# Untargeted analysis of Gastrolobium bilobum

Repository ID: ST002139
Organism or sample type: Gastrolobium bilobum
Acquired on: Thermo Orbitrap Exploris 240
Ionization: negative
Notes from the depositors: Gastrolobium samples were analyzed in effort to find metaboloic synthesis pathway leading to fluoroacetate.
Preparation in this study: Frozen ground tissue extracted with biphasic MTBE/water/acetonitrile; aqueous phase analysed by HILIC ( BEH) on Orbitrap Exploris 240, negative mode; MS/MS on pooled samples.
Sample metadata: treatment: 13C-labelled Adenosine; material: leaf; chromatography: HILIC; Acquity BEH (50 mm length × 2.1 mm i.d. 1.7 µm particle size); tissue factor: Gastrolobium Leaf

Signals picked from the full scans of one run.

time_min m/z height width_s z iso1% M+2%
1.94 173.0455 1.2e5 2 - - -
1.94 323.1348 1.1e5 2 - - -
1.94 325.1141 1.1e5 2 - - -
1.94 280.1401 7.9e4 1 - - -
1.94 182.0661 4.8e4 2 - - -
1.94 128.0353 1.9e5 1 - - -
1.94 297.1191 9.8e4 2 - - -
1.94 97.0119 8.3e4 1 - - -
1.94 79.0176 6.6e4 3 - - -
1.94 439.1065 5.5e4 2 - - -
1.94 228.0716 4.6e4 2 - - -
1.94 299.0985 1.3e5 2 - - -
1.94 172.0616 8.0e4 2 - - -
1.94 144.0666 7.9e4 2 - - -
1.94 300.9741 6.4e4 2 - - -
1.94 214.0333 5.7e4 1 - - -
1.95 243.0508 7.1e4 1 - - -
1.95 307.0647 1.3e5 2 - - -
1.95 217.1194 6.1e4 2 - - -
1.95 368.9615 5.3e4 2 - - -
1.95 100.9336 4.8e5 2 - - -
1.95 144.9235 4.5e5 2 - - -
1.95 129.9364 1.5e5 2 - - -
1.95 68.0016 1.4e5 1 - - -
1.95 292.9969 8.0e4 1 - - -
1.95 101.9338 4.9e4 1 - - -
1.95 61.9884 5.1e5 2 - - -
1.95 120.0315 1.9e5 2 - - -
1.95 229.0483 1.6e5 2 - - -
1.95 174.9262 4.5e4 2 - - -
1.96 173.9262 3.6e5 2 - - -
1.96 145.9236 6.4e4 2 - - -
1.96 116.9285 1.2e5 2 - - -
1.96 226.8012 5.3e4 6 - - -
1.96 194.9058 5.1e4 1 - - -
1.96 326.9034 2.5e5 4 - - -
1.96 329.1089 1.7e5 1 - - -
1.96 100.9050 6.2e4 2 - - -
1.96 503.8816 5.7e4 4 - - -
1.97 98.9068 1.3e5 5 - - -
1.97 411.1124 5.7e4 1 - - -
1.97 180.8996 4.9e4 1 - - -
1.97 530.8656 6.2e4 1 - - -
1.97 238.9317 5.1e4 4 - - -
1.97 376.9690 4.8e4 1 - - -
1.97 136.8631 4.4e5 8 - - -
1.97 462.8782 1.1e5 2 - - -
1.97 157.8720 8.4e4 2 - - -
1.97 93.0079 5.1e5 6 - - -
1.97 155.8741 1.3e5 2 - - -
1.97 264.9345 5.9e4 3 - - -
1.98 240.9943 5.1e4 3 - - -
1.98 455.1018 1.8e5 1 - - -
1.98 337.0778 1.5e5 1 1 24 -
1.98 341.1090 9.7e4 1 - - -
1.98 404.1047 8.4e4 1 - - -
1.98 377.0857 7.6e4 1 - - -
1.98 211.0824 1.5e5 1 - - -
1.98 247.0436 7.8e4 2 - - -
1.98 99.0088 7.4e4 2 - - -
1.98 129.9758 3.3e5 4 - - -
1.98 189.0405 3.0e5 2 - - -
1.98 189.9969 1.9e5 2 - - -
1.98 234.0232 1.1e5 4 - - -
1.98 218.9638 9.7e4 2 - - -
1.98 142.9817 9.4e4 1 - - -
1.98 172.9579 8.9e4 2 - - -
1.98 188.9417 8.1e4 1 - - -
1.98 313.0792 6.8e4 1 - - -
1.98 357.1039 6.5e4 1 - - -
1.98 306.9192 6.2e4 4 - - -
1.98 160.0616 5.3e4 1 - - -
1.98 145.0506 5.3e4 2 - - -
1.98 187.1088 4.8e4 1 - - -
1.98 165.0225 4.7e4 3 - - -
1.98 261.0592 4.5e4 2 - - -
1.99 229.9372 3.4e5 1 - - -
1.99 274.9740 3.1e5 1 - - -
1.99 144.0302 2.5e5 1 - - -
1.99 173.0064 2.3e5 2 - - -
1.99 217.0330 2.1e5 2 - - -
1.99 233.9295 1.7e5 1 - - -
1.99 217.1194 1.6e5 1 - - -
1.99 261.9254 1.1e5 1 - - -
1.99 259.9248 8.9e4 1 - - -
1.99 130.0510 8.7e4 1 - - -
1.99 258.9255 6.9e4 1 - - -
1.99 181.0719 6.7e4 1 - - -
1.99 255.9271 6.4e4 1 - - -
1.99 198.0384 6.3e4 1 - - -
1.99 233.9706 6.2e4 1 - - -
1.99 280.0053 6.1e4 1 - - -
1.99 260.9262 6.1e4 1 - - -
1.99 269.0700 5.1e4 1 - - -
1.99 390.8704 4.9e4 1 - - -
1.99 144.9775 4.7e4 5 - - -
1.99 146.9387 1.8e5 10 - - -
1.99 212.0177 1.6e5 1 - - -
1.99 233.9360 8.8e4 2 - - -
1.99 108.0294 4.9e4 1 - - -
1.99 157.0118 4.8e4 2 - - -
1.99 258.9158 1.8e5 4 - - -
1.99 57.9757 4.9e4 6 - - -
1.99 333.9383 4.6e4 3 - - -
1.99 190.9285 5.0e5 9 - - -
1.99 102.9568 6.1e4 4 - - -
2.00 146.9660 2.7e5 5 - - -
2.00 307.0671 2.5e5 1 - - -
2.00 182.9777 8.1e4 2 - - -
2.00 394.8907 3.3e5 2 - - -
2.00 197.9632 1.7e5 4 - - -
2.00 435.8939 9.5e4 6 - - -
2.00 100.9051 5.0e4 1 - - -
2.00 367.9065 2.3e5 7 - - -
2.01 224.8035 7.5e4 3 - - -
2.01 142.8967 5.1e4 2 - - -
2.01 530.8656 5.1e4 2 - - -
2.01 138.8601 9.2e4 5 - - -
2.01 210.0078 6.5e4 1 - - -
2.01 180.8997 4.8e4 2 - - -
2.02 243.0180 3.0e5 1 - - -
2.02 311.0054 2.4e5 1 - - -
2.02 319.0802 9.7e4 1 - - -
2.02 357.1035 5.3e4 1 - - -
2.02 353.0702 4.8e5 1 1 8 -
2.02 302.0730 4.7e5 1 - - -
2.02 275.0539 3.9e5 1 - - -
2.02 397.0965 2.1e5 1 - - -
2.02 346.0988 1.6e5 1 - - -
2.02 283.1035 1.5e5 1 - - -
2.02 345.1037 1.4e5 1 - - -
2.02 174.0771 8.9e4 1 - - -
2.02 403.0670 8.3e4 1 - - -
2.02 101.0244 7.3e4 1 - - -
2.02 139.0434 5.3e4 3 - - -
2.02 285.0827 2.4e5 1 - - -
2.02 389.1303 1.4e5 1 - - -
2.02 277.0532 1.3e5 2 - - -
2.02 131.0350 7.1e4 1 - - -
2.02 119.0350 5.8e4 1 - - -
2.02 221.0667 5.3e4 1 - - -
2.02 190.8884 4.9e4 2 - - -
2.02 345.0416 4.9e4 3 - - -
2.02 431.1407 3.0e5 1 - - -
2.02 402.1618 1.6e5 1 - - -
2.02 68.9958 1.2e5 2 - - -
2.02 433.1564 7.4e4 1 - - -
2.02 457.9882 6.3e4 1 - - -
2.02 294.0446 5.0e4 2 - - -
2.03 373.1352 5.6e5 1 1 17 -
2.03 259.0912 4.9e5 1 - - -
2.03 254.0258 3.7e5 1 - - -
2.03 327.1298 2.8e5 1 1 15 -
2.03 258.9790 2.6e5 1 - - -
2.03 446.1880 2.0e5 1 - - -
2.03 441.1225 1.8e5 1 - - -
2.03 302.0471 1.5e5 1 - - -
2.03 390.0008 1.4e5 1 - - -
2.03 390.1249 1.4e5 1 - - -
2.03 363.1060 9.3e4 1 - - -
2.03 246.0596 8.4e4 1 - - -
2.03 166.9937 7.0e4 1 - - -
2.03 290.0860 6.8e4 1 - - -
2.03 322.0134 2.0e5 1 - - -
2.03 519.1933 1.2e5 1 - - -
2.03 180.0595 1.0e5 2 - - -
2.03 217.9758 8.2e4 1 - - -
2.03 215.9492 6.8e4 1 - - -
2.03 220.0076 5.4e4 2 - - -
2.03 263.9812 4.9e4 1 - - -
2.03 332.0963 4.3e5 1 1 13 -
2.03 68.9959 1.3e5 1 - - -
2.03 475.1670 1.1e5 1 - - -
2.03 193.0354 7.3e4 1 - - -
2.03 304.0341 6.9e4 1 - - -
2.03 331.9688 6.5e4 1 - - -
2.03 395.0658 6.2e4 1 - - -
2.03 353.9506 4.5e4 1 - - -
2.03 93.0078 4.8e5 2 - - -
2.03 135.0299 1.9e5 2 - - -
2.03 269.0878 1.4e5 1 - - -
2.03 226.9964 5.1e4 2 - - -
2.04 461.1510 1.3e5 1 - - -
2.04 79.0176 4.5e4 3 - - -
2.04 260.0469 1.7e5 4 - - -
2.04 307.0526 9.4e4 1 - - -
2.04 368.9078 5.7e4 7 - - -
2.04 375.0389 4.8e4 2 - - -
2.04 217.0830 5.3e5 1 1 9 -
2.04 229.9974 2.6e5 12 - - -
2.04 239.0654 1.5e5 1 - - -
2.04 319.0646 1.3e5 2 - - -
2.04 68.9958 1.1e5 2 - - -
2.05 344.0403 2.1e5 1 - - -
2.05 182.9991 7.3e4 1 - - -
2.05 295.1033 4.9e4 1 - - -
2.05 346.9783 4.6e4 7 - - -
2.05 363.0911 1.1e5 3 - - -
2.05 365.0213 8.0e4 3 - - -
2.05 463.0059 6.7e4 4 - - -
2.06 358.9682 1.2e5 2 - - -
2.06 227.0540 8.2e4 5 - - -
2.06 250.0182 6.5e4 3 - - -
2.06 327.0311 5.6e5 4 1 12 -
2.06 395.0183 2.1e5 2 - - -
2.06 407.1063 9.3e4 2 - - -
2.06 249.0147 9.0e4 2 - - -
2.06 467.9591 6.7e4 3 - - -
2.06 210.9836 5.8e4 9 - - -
2.06 377.0278 5.5e4 2 - - -
2.06 184.9843 4.8e4 2 - - -
2.06 112.0152 4.5e4 5 - - -
2.06 290.9811 1.4e5 3 - - -
2.06 300.9200 7.8e4 3 - - -
2.06 278.0382 5.0e4 2 - - -
2.06 250.0311 4.7e4 1 - - -
2.06 421.0754 4.6e4 3 - - -
2.07 68.9958 1.1e5 1 - - -
2.07 426.9557 7.1e4 3 - - -
2.07 160.0615 2.5e5 1 - - -
2.07 228.0489 7.9e4 1 - - -
2.07 349.8671 5.9e4 2 - - -
2.07 399.9715 1.3e5 4 - - -
2.07 175.9419 6.4e4 1 - - -
2.07 521.1722 5.0e4 1 - - -
2.08 455.1020 5.0e5 1 1 28 17
2.08 290.9523 2.3e5 3 - - -
2.08 341.1090 1.8e5 1 - - -
2.08 377.0858 1.6e5 1 - - -
2.08 390.1244 8.1e4 1 - - -
2.08 431.1408 8.1e4 1 - - -
2.08 166.9937 6.9e4 4 - - -
2.08 59.2418 5.7e4 1 - - -
2.08 132.9918 3.6e5 13 - - -
2.08 491.1618 6.7e4 1 - - -
2.08 473.0889 6.0e4 2 - - -
2.08 401.1301 3.4e5 1 1 18 -
2.08 418.1205 2.5e5 1 - - -
2.08 469.1175 2.1e5 1 1 26 -
2.08 225.0616 1.4e5 1 - - -
2.08 68.9959 9.4e4 1 - - -
2.08 355.1247 9.3e4 1 - - -
2.08 80.0016 5.1e4 2 - - -
2.08 371.1196 3.9e5 1 - - -
2.08 259.0347 4.7e4 2 - - -
2.09 406.1049 3.7e5 4 1 30 -
2.09 184.9928 6.9e4 2 - - -
2.09 277.0539 5.3e4 1 - - -
2.09 93.0078 4.4e5 1 - - -
2.09 288.9547 3.2e5 4 - - -
2.09 379.0856 1.1e5 4 - - -
2.09 189.0881 8.5e4 1 - - -
2.09 182.9991 7.0e4 2 - - -
2.09 393.1013 6.5e4 5 - - -
2.09 321.0827 6.0e4 1 - - -
2.09 276.0435 5.3e4 1 - - -
2.09 90.9999 3.7e5 5 - - -
2.09 376.1099 1.6e5 1 - - -
2.09 112.9993 4.9e4 1 - - -
2.09 250.0181 4.5e4 1 - - -
2.10 273.9787 2.2e5 5 - - -
2.10 427.1084 1.9e5 1 - - -
2.10 359.1196 1.6e5 1 - - -
2.10 91.0128 5.2e4 3 - - -
2.10 349.0894 5.1e4 1 - - -
2.10 349.0751 1.1e5 1 - - -
2.10 174.9561 8.7e4 3 - - -
2.10 191.0659 2.1e5 4 - - -
2.10 473.1511 9.5e4 1 - - -
2.10 349.0241 8.8e4 1 - - -
2.10 146.0347 5.9e4 4 - - -
2.10 163.0249 5.3e4 5 - - -
2.10 381.1009 2.2e5 1 - - -
2.11 331.9956 4.5e5 1 - - -
2.11 359.1072 4.2e5 1 1 21 -
2.11 313.1133 4.2e5 1 1 25 -
2.11 281.0370 2.1e5 1 - - -
2.11 285.9896 1.6e5 1 - - -
2.11 127.0513 1.6e5 1 - - -
2.11 291.1309 1.3e5 1 - - -
2.11 427.0939 1.2e5 1 - - -
2.11 203.1036 6.8e4 1 - - -
2.11 128.9595 6.8e4 1 - - -
2.11 290.9919 5.2e4 1 - - -
2.11 165.0448 4.6e4 1 - - -
2.11 239.0652 9.3e4 1 - - -
2.11 227.0533 6.3e4 1 - - -
2.11 128.0352 4.8e4 1 - - -
2.11 344.9791 5.9e4 3 - - -
2.11 131.0458 3.7e5 1 - - -
2.11 272.0865 1.1e5 1 - - -
2.11 248.9217 6.9e4 1 - - -
2.12 61.9884 5.7e5 1 - - -
2.12 172.0228 2.0e5 1 - - -
2.12 448.0316 1.4e5 2 - - -
2.12 343.0983 1.1e5 1 - - -
2.12 345.0916 1.1e5 1 - - -
2.12 414.0109 1.0e5 1 - - -
2.12 391.8711 9.3e4 8 - - -
2.12 408.8807 6.4e4 2 - - -
2.12 234.9345 5.6e4 2 - - -
2.12 341.1089 3.5e5 1 - - -
2.12 389.0927 2.1e5 1 - - -
2.12 311.0219 1.5e5 1 - - -
2.12 267.9528 1.2e5 2 - - -
2.12 355.1244 7.4e4 1 - - -
2.12 401.1302 4.8e5 1 1 14 -
2.12 355.0459 4.2e5 1 - - -
2.12 243.0346 3.9e5 1 - - -
2.12 327.0934 3.2e5 1 - - -
2.12 236.0776 1.5e5 1 - - -
2.12 249.9423 1.5e5 2 - - -
2.12 454.1205 1.4e5 1 - - -
2.12 116.9286 7.6e4 2 - - -
2.12 377.0572 5.8e4 2 - - -
2.12 571.1199 1.6e5 1 - - -
2.12 325.0777 1.2e5 1 - - -
2.12 349.0365 6.0e4 2 - - -
2.12 385.0853 5.6e4 1 - - -
2.13 188.9417 3.0e5 5 - - -
2.13 301.9484 2.4e5 1 - - -
2.13 274.9725 2.1e5 1 - - -
2.13 186.9342 1.7e5 2 - - -
2.13 173.0092 1.5e5 1 - - -
2.13 227.0563 1.3e5 3 - - -
2.13 57.9833 6.8e4 1 - - -
2.13 142.9445 6.6e4 2 - - -
2.13 129.9364 6.3e4 2 - - -
2.13 441.0714 6.3e4 1 - - -
2.13 238.0430 2.7e5 1 - - -
2.13 341.0951 1.7e5 1 - - -
2.13 143.9520 1.3e5 2 - - -
2.13 175.9417 1.3e5 2 - - -
2.13 141.9365 9.6e4 1 - - -
2.13 527.1564 4.2e5 1 1 17 -
2.13 438.1113 3.2e5 1 - - -
2.13 549.1384 3.1e5 1 1 23 -
2.13 115.0149 2.6e5 1 - - -
2.13 289.0404 2.1e5 1 - - -
2.13 185.9474 1.8e5 3 - - -
2.13 291.0696 1.4e5 1 - - -
2.13 157.9314 1.4e5 4 - - -
2.13 111.0087 1.3e5 2 - - -
2.13 425.0758 4.8e5 1 1 19 -
2.13 176.0444 2.6e5 1 - - -
2.13 221.0667 9.8e4 3 - - -
2.13 135.0211 6.0e4 1 - - -
2.14 158.0207 2.5e5 1 - - -
2.14 100.9336 1.3e5 1 - - -
2.14 72.0092 1.3e5 1 - - -
2.14 189.9404 1.1e5 5 - - -
2.14 144.9235 8.3e4 2 - - -
2.14 168.9711 7.2e4 1 - - -
2.14 307.1008 4.7e5 1 - - -
2.14 114.0196 2.1e5 1 - - -
2.14 66.0098 1.3e5 1 - - -
2.14 227.0607 1.2e5 4 - - -
2.14 170.0572 2.9e5 3 - - -
2.14 87.0088 1.6e5 4 - - -
2.14 68.0016 1.6e5 2 - - -
2.14 118.0510 1.5e5 3 - - -
2.14 365.0659 1.3e5 1 - - -
2.14 493.0738 1.2e5 1 - - -
2.14 230.9712 1.1e5 4 - - -
2.14 68.9958 9.8e4 4 - - -
2.14 193.0352 9.4e4 6 - - -
2.14 297.0314 3.2e5 1 - - -
2.14 129.0193 2.8e5 3 - - -
2.14 404.0277 1.4e5 1 - - -
2.14 203.9366 1.2e5 5 - - -
2.14 230.9408 8.0e4 5 - - -
2.14 265.0566 7.4e4 3 - - -
2.14 483.1180 1.5e5 1 - - -
2.14 105.0193 1.2e5 2 - - -
2.14 161.0456 1.1e5 4 - - -
2.15 449.0726 1.6e5 1 - - -
2.15 397.0702 1.0e5 1 - - -
2.15 192.0537 8.6e4 2 - - -
2.15 363.0247 3.1e5 1 - - -
2.15 439.1169 2.7e5 1 - - -
2.15 301.0557 1.0e5 1 - - -
2.15 353.0692 4.6e5 1 - - -
2.15 281.9860 1.7e5 1 - - -
2.15 239.0653 1.1e5 1 - - -
2.15 317.9796 9.8e4 1 - - -
2.15 229.0016 9.0e4 2 - - -
2.15 416.0924 8.7e4 1 - - -
2.15 345.0916 2.9e5 1 - - -
2.15 216.0238 1.7e5 1 - - -
2.15 388.0215 1.1e5 2 - - -
2.15 297.0827 5.4e4 1 - - -
2.16 344.9787 9.4e4 1 - - -
2.16 267.9528 1.1e5 2 - - -
2.16 349.0368 9.8e4 2 - - -
2.16 377.0572 7.3e4 3 - - -
2.16 300.0813 4.4e5 1 - - -
2.16 322.0633 1.9e5 1 - - -
2.16 180.9812 1.1e5 2 - - -
2.16 336.9463 4.5e4 3 - - -
2.16 128.0353 3.4e5 1 - - -
